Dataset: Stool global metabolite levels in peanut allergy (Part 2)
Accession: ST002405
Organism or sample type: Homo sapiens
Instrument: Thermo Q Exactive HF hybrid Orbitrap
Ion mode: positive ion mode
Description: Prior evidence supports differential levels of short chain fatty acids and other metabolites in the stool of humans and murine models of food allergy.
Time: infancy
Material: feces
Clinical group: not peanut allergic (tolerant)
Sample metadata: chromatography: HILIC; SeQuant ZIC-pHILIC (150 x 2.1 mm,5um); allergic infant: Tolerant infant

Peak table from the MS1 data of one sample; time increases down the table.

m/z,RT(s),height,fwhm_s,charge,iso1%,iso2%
662.2129,323,1.1e5,36,-,-,-
180.0889,323,8.1e4,13,-,-,-
96.0450,323,6.5e4,9,-,-,-
124.0644,324,5.2e5,16,-,-,-
212.1033,324,2.6e5,21,1,16,-
125.0712,324,2.1e5,9,-,-,-
230.1592,324,1.8e5,41,1,20,-
90.0557,324,1.7e5,66,-,-,-
263.1015,324,1.2e5,14,-,-,-
190.1443,324,8.6e4,12,-,-,-
231.1331,324,8.2e4,34,-,-,-
244.0827,324,8.0e4,32,-,-,-
168.0776,324,7.4e4,6,-,-,-
131.0820,324,6.5e4,28,-,-,-
234.0862,324,6.4e4,13,-,-,-
230.1572,325,1.5e5,38,1,25,-
242.0494,325,1.5e5,24,-,-,-
270.0920,325,1.3e5,27,-,-,-
226.1195,325,1.3e5,60,-,-,-
124.0537,325,1.2e5,18,-,-,-
300.1456,325,1.2e5,33,-,-,-
300.1488,325,1.2e5,37,-,-,-
146.0606,325,1.1e5,7,-,-,-
263.1041,325,1.1e5,33,-,-,-
123.7118,325,9.7e4,7,-,-,-
238.1085,325,9.1e4,14,-,-,-
210.0772,325,8.5e4,11,-,-,-
217.1187,325,7.9e4,7,-,-,-
187.0800,325,7.6e4,29,-,-,-
212.1020,327,3.3e5,15,1,12,-
213.0987,327,2.1e5,12,-,-,-
109.0323,327,1.9e5,19,-,-,-
152.1287,327,1.9e5,25,-,-,-
667.1736,327,1.8e5,37,-,-,-
126.0462,327,1.3e5,25,-,-,-
182.0817,327,1.3e5,13,-,-,-
139.0183,327,1.2e5,15,-,-,-
289.0907,327,1.2e5,17,-,-,-
227.1017,327,1.2e5,37,-,-,-
176.0921,327,1.1e5,27,-,-,-
225.1224,327,1.0e5,29,-,-,-
124.0895,327,8.9e4,25,-,-,-
119.0608,327,8.6e4,12,-,-,-
204.0876,327,8.5e4,27,-,-,-
204.0695,327,8.5e4,28,-,-,-
217.0717,327,8.3e4,20,-,-,-
135.0558,327,8.3e4,15,-,-,-
100.1127,327,8.1e4,53,-,-,-
200.0375,327,7.5e4,21,-,-,-
146.0277,327,7.5e4,13,-,-,-
208.1010,327,7.1e4,6,-,-,-
126.0439,328,3.7e5,24,-,-,-
208.0813,328,1.5e5,21,-,-,-
138.0555,328,8.8e4,25,-,-,-
140.0710,328,8.1e4,19,-,-,-
255.1303,328,7.7e4,34,-,-,-
123.9902,329,8.8e4,18,-,-,-
238.1063,329,8.8e4,22,-,-,-
195.0770,329,6.9e4,12,-,-,-
146.9807,331,2.5e5,21,-,-,-
125.0370,331,2.3e5,23,1,13,-
214.0484,331,7.0e4,17,-,-,-
234.1345,332,2.7e5,16,-,-,-
667.1678,332,2.2e5,36,1,26,-
128.9539,332,2.0e5,28,-,-,-
146.0604,332,1.4e5,6,-,-,-
208.0799,332,1.3e5,29,-,-,-
226.1177,332,1.2e5,27,-,-,-
112.0875,332,9.8e4,30,-,-,-
241.0891,332,7.9e4,24,-,-,-
156.1025,332,7.4e4,23,-,-,-
226.1293,332,7.4e4,8,-,-,-
180.1600,332,7.0e4,25,-,-,-
207.0842,332,6.9e4,23,1,23,-
248.1506,332,6.5e4,48,-,-,-
314.0904,333,2.5e5,38,1,19,-
223.1088,333,1.3e5,21,-,-,-
190.1445,333,1.1e5,14,-,-,-
123.7118,333,1.1e5,10,-,-,-
150.0555,333,1.1e5,17,-,-,-
208.1011,333,6.5e4,29,-,-,-
141.0662,334,5.2e5,15,-,-,-
125.0713,334,3.2e5,18,-,-,-
335.0688,334,1.5e5,26,-,-,-
221.0964,334,1.4e5,38,-,-,-
178.0536,334,1.3e5,14,-,-,-
142.0869,334,1.2e5,36,-,-,-
182.0819,334,1.1e5,11,-,-,-
183.1024,334,9.9e4,27,-,-,-
124.0250,334,9.9e4,14,-,-,-
119.0609,334,8.0e4,8,-,-,-
185.0928,334,6.8e4,38,-,-,-
202.2283,334,6.7e4,21,-,-,-
253.1195,334,6.7e4,27,-,-,-
331.1959,334,6.6e4,10,-,-,-
171.0849,334,6.5e4,7,-,-,-
124.0156,336,3.5e5,9,-,-,-
114.0748,336,1.6e5,17,-,-,-
255.1330,336,9.7e4,16,-,-,-
279.1325,336,9.4e4,38,-,-,-
221.0944,336,7.8e4,42,-,-,-
105.0429,336,7.4e4,22,-,-,-
276.1093,336,7.3e4,30,-,-,-
146.0606,337,1.3e5,6,-,-,-
143.0344,338,2.8e5,23,-,-,-
215.1395,338,2.4e5,13,-,-,-
335.0657,338,1.6e5,23,1,15,-
210.1121,338,1.5e5,13,-,-,-
165.0666,338,1.3e5,9,-,-,-
223.1072,338,1.1e5,26,-,-,-
244.0805,338,8.7e4,31,-,-,-
264.1428,338,8.3e4,57,-,-,-
266.1227,338,6.4e4,25,-,-,-
269.1617,340,4.1e5,33,1,12,-
219.1333,340,2.5e5,8,-,-,-
95.0611,340,1.9e5,23,-,-,-
236.0917,340,1.4e5,25,-,-,-
377.1476,340,1.3e5,20,1,24,-
172.0722,340,1.1e5,16,-,-,-
204.0874,340,1.1e5,21,-,-,-
279.1355,340,9.3e4,35,-,-,-
248.1481,340,8.7e4,33,-,-,-
200.0384,340,7.9e4,21,-,-,-
276.1064,340,6.9e4,27,-,-,-
147.0850,340,6.6e4,7,-,-,-
111.0559,340,6.4e4,11,-,-,-
171.0850,341,1.1e5,12,-,-,-
186.1243,341,9.6e4,20,-,-,-
117.0553,341,7.9e4,18,-,-,-
146.0607,341,7.1e4,9,-,-,-
264.1454,341,7.0e4,37,-,-,-
133.0976,342,3.3e5,18,-,-,-
377.1437,342,1.0e5,25,-,-,-
226.1295,342,8.3e4,8,-,-,-
184.1086,342,7.5e4,7,-,-,-
75.0561,342,6.5e4,14,-,-,-
152.1287,344,1.7e5,20,-,-,-
155.0650,344,9.9e4,27,-,-,-
130.0869,344,9.1e4,9,-,-,-
283.1022,344,7.1e4,25,-,-,-
214.1068,344,6.9e4,35,-,-,-
127.0507,344,6.8e4,18,-,-,-
156.0659,345,6.8e4,4,-,-,-
269.1599,346,3.7e5,28,-,-,-
213.0990,346,2.2e5,20,-,-,-
88.0764,346,2.2e5,36,-,-,-
157.0865,346,2.0e5,31,-,-,-
210.1131,346,1.2e5,9,-,-,-
202.1080,346,1.1e5,18,-,-,-
314.1612,346,1.0e5,36,-,-,-
210.0872,346,1.0e5,23,-,-,-
144.1025,346,8.3e4,33,-,-,-
184.1086,346,7.0e4,20,-,-,-
209.1022,346,6.7e4,28,-,-,-
178.1077,346,6.6e4,21,-,-,-
146.9809,348,2.7e5,28,-,-,-
113.0352,348,1.8e5,18,-,-,-
131.0708,348,1.0e5,12,-,-,-
98.0608,348,7.0e4,14,-,-,-
186.1247,348,6.4e4,8,-,-,-
191.1113,351,1.0e5,13,-,-,-
131.0710,351,9.1e4,9,-,-,-
117.0664,353,2.7e5,18,-,-,-
210.1134,353,9.6e4,8,-,-,-
168.0661,353,8.9e4,8,-,-,-
243.0834,353,7.3e4,25,-,-,-
98.0607,353,6.8e4,21,-,-,-
236.1121,354,2.0e5,12,1,15,-
100.0402,354,1.6e5,15,-,-,-
134.1091,354,1.1e5,10,-,-,-
154.0504,355,4.4e5,23,1,5,-
156.0636,355,4.0e5,13,-,-,-
234.0777,355,2.8e5,52,1,13,-
128.9541,355,1.7e5,17,-,-,-
139.0183,355,1.7e5,34,-,-,-
100.0400,355,1.2e5,22,-,-,-
203.1019,355,1.1e5,30,-,-,-
189.0387,355,1.0e5,15,-,-,-
204.0871,355,1.0e5,19,-,-,-
252.0857,355,8.0e4,22,-,-,-
157.0978,355,7.6e4,24,-,-,-
213.0865,355,7.4e4,12,-,-,-
211.1051,355,7.2e4,21,-,-,-
210.0771,355,7.2e4,25,-,-,-
222.0787,355,6.8e4,23,-,-,-
276.1819,357,1.5e5,37,-,-,-
314.1582,357,1.1e5,34,-,-,-
228.0853,357,9.0e4,30,-,-,-
116.0484,357,8.7e4,17,-,-,-
202.2281,357,6.9e4,13,-,-,-
270.1799,357,6.9e4,28,-,-,-
160.0783,357,6.5e4,11,-,-,-
236.1132,358,2.1e5,20,1,14,-
210.0882,358,1.4e5,21,-,-,-
86.0608,358,1.4e5,41,-,-,-
251.0957,358,1.2e5,25,-,-,-
117.0549,358,8.1e4,34,-,-,-
252.0831,358,8.1e4,17,-,-,-
204.0246,358,6.4e4,18,-,-,-
150.1130,359,3.9e5,16,-,-,-
